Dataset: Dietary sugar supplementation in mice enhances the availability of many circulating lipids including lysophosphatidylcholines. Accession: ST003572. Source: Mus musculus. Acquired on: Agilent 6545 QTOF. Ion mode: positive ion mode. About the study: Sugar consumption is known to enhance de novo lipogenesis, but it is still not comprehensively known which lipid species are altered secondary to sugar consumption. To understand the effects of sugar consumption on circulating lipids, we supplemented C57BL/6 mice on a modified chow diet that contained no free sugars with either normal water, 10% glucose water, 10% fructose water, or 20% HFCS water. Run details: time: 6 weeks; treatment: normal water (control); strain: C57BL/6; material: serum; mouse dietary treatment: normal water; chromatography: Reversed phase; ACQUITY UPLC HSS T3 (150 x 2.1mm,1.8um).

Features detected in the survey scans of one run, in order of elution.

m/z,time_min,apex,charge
610.2,18.94,3.5e2,-
554.5,18.95,4.6e2,-
588.5,18.95,4.1e2,-
528.4,18.95,3.9e2,-
802.6,18.95,2.7e2,-
808.7,18.96,5.5e2,1
830.6,18.97,1.4e3,1
616.5,18.98,3.9e2,-
936.6,18.98,3.3e2,-
288.9,18.98,3.1e2,-
559.4,18.98,1.0e3,-
283.3,18.98,7.9e2,-
264.9,18.98,3.8e2,-
741.5,18.98,2.7e2,-
804.5,19.01,4.1e2,-
313.3,19.02,3.4e2,-
760.5,19.03,4.9e2,-
284.3,19.03,3.8e2,-
338.3,19.03,5.5e2,-
631.5,19.04,1.2e3,1
575.5,19.04,5.2e2,-
716.4,19.04,3.5e2,-
440.4,19.04,3.1e2,-
337.3,19.06,2.9e2,-
844.7,19.07,3.3e2,-
866.7,19.08,5.3e2,1
792.6,19.08,2.8e2,-
624.6,19.09,3.0e2,-
936.6,19.09,2.9e2,-
830.6,19.11,4.4e2,-
849.6,19.13,4.5e2,-
852.6,19.13,3.1e2,-
672.4,19.13,3.0e2,-
714.6,19.13,1.3e3,-
657.5,19.13,1.2e3,1
779.8,19.13,7.1e2,1
793.8,19.13,3.0e2,-
826.6,19.14,1.6e3,1
848.6,19.15,1.0e3,-
601.5,19.15,3.5e2,-
440.4,19.15,3.1e2,-
652.6,19.16,5.1e2,-
337.3,19.16,3.9e2,-
848.6,19.16,3.3e2,-
638.6,19.17,1.4e3,1
264.9,19.18,3.4e2,-
573.4,19.18,6.9e2,1
288.9,19.21,4.4e2,-
793.7,19.27,4.3e2,-
779.8,19.27,8.6e2,1
782.6,19.27,4.6e2,-
714.6,19.28,1.6e3,1
674.6,19.28,7.7e2,1
804.6,19.29,3.8e2,-
564.4,19.30,4.5e2,-
778.6,19.30,3.3e2,-
818.7,19.31,3.9e2,-
828.6,19.32,1.5e3,1
792.6,19.32,4.6e2,-
850.7,19.32,4.5e2,1
850.6,19.32,7.4e2,1
686.4,19.32,4.6e2,-
741.6,19.34,9.7e2,1
484.4,19.34,4.5e2,-
704.5,19.35,3.8e2,-
936.6,19.35,3.4e2,-
748.5,19.37,3.0e2,-
440.4,19.37,3.8e2,-
680.5,19.39,3.3e2,-
815.7,19.41,5.8e2,-
715.6,19.41,3.3e2,-
903.7,19.41,3.2e2,-
824.7,19.42,3.1e2,-
840.7,19.42,3.4e2,-
780.6,19.43,1.4e3,1
674.6,19.43,3.5e2,-
744.5,19.43,3.1e2,-
835.7,19.45,1.4e3,1
824.6,19.45,5.4e2,-
848.7,19.45,3.3e2,-
744.6,19.46,5.1e2,-
802.6,19.47,8.9e2,1
284.3,19.47,4.2e2,-
664.6,19.47,3.8e2,-
818.6,19.50,3.7e2,-
748.5,19.50,2.7e2,-
743.6,19.51,1.1e3,-
787.7,19.51,7.0e2,-
548.5,19.51,4.9e2,-
264.9,19.51,3.8e2,-
822.6,19.52,5.2e2,-
732.6,19.53,5.7e2,-
603.5,19.53,4.2e2,-
754.6,19.53,3.0e2,-
429.4,19.56,6.6e2,-
440.4,19.56,3.8e2,-
177.0,19.57,4.5e2,-
805.6,19.58,7.2e2,-
430.4,19.58,5.0e2,-
892.5,19.58,4.3e2,-
549.4,19.58,4.2e2,-
445.4,19.59,1.6e3,1
847.8,19.59,3.2e2,-
826.6,19.61,8.5e2,1
744.6,19.61,6.5e2,-
808.6,19.61,5.5e2,-
869.7,19.61,2.8e2,-
804.6,19.62,1.8e3,1
756.6,19.62,3.3e2,-
649.5,19.63,8.2e2,-
744.5,19.64,4.5e2,-
650.5,19.66,4.8e2,-
288.9,19.68,3.8e2,-
159.0,19.68,2.9e2,-
744.6,19.70,5.8e2,-
470.4,19.70,4.3e2,-
264.9,19.70,3.1e2,-
814.7,19.70,3.0e2,-
810.7,19.71,1.7e3,-
565.6,19.71,4.5e2,-
607.5,19.71,3.5e2,-
591.5,19.72,1.4e3,-
484.4,19.72,4.4e2,-
586.5,19.72,3.3e2,-
759.6,19.73,4.0e2,-
792.7,19.74,5.0e2,1
848.6,19.75,5.9e2,1
900.7,19.75,3.7e2,-
592.5,19.76,6.0e2,-
802.6,19.76,3.9e2,-
897.8,19.76,3.4e2,-
780.6,19.76,6.4e2,1
758.6,19.77,1.1e3,1
283.3,19.77,7.4e2,-
284.3,19.77,3.4e2,-
822.6,19.78,3.8e2,-
871.8,19.78,2.7e2,-
744.5,19.80,5.2e2,-
445.4,19.81,1.6e3,1
429.4,19.81,4.8e2,-
766.6,19.81,4.7e2,-
748.5,19.81,3.4e2,-
430.4,19.81,4.1e2,-
633.5,19.82,3.7e2,-
741.5,19.83,1.1e3,1
767.6,19.83,2.8e2,-
612.6,19.84,8.2e2,1
736.6,19.84,5.1e2,-
662.6,19.85,3.4e2,-
577.5,19.85,2.8e2,-
529.5,19.86,3.4e2,-
667.5,19.86,7.5e2,-
596.5,19.86,4.6e2,-
686.2,19.87,4.9e2,-
717.5,19.87,4.9e2,-
684.2,19.88,7.8e2,-
748.5,19.90,3.8e2,-
745.6,19.90,2.7e2,-
685.4,19.90,3.2e2,-
659.5,19.91,4.0e2,-
620.6,19.92,8.6e2,-
288.9,19.92,3.5e2,-
643.5,19.93,1.6e3,1
638.6,19.93,1.1e3,1
765.6,19.93,9.9e2,-
808.7,19.93,3.8e2,-
664.6,19.95,6.2e2,1
678.6,19.95,3.7e2,-
832.7,19.95,3.7e2,-
589.5,19.95,2.8e2,-
599.4,19.96,1.0e3,1
801.7,19.96,4.4e2,-
738.6,19.96,3.3e2,-
704.5,19.97,3.5e2,-
369.4,19.98,1.5e3,1
736.6,19.98,3.4e2,-
150.1,19.99,6.4e2,-
402.4,20.00,1.0e3,1
619.6,20.00,4.0e2,-
440.4,20.00,3.4e2,-
632.6,20.00,2.9e2,-
205.1,20.00,1.6e3,-
575.5,20.00,1.3e3,-
744.6,20.00,3.6e2,-
590.5,20.01,4.1e2,-
664.5,20.01,3.8e2,-
618.6,20.02,1.0e3,-
736.6,20.03,7.4e2,1
576.5,20.03,6.8e2,-
558.5,20.07,5.3e2,-
692.6,20.08,4.0e2,-
563.4,20.09,1.3e3,-
678.6,20.09,9.1e2,-
832.6,20.09,3.1e2,-
668.6,20.10,7.3e2,-
628.6,20.10,4.1e2,-
564.4,20.11,5.3e2,-
216.9,20.12,3.5e2,-
678.6,20.13,6.9e2,1
613.5,20.13,6.7e2,1
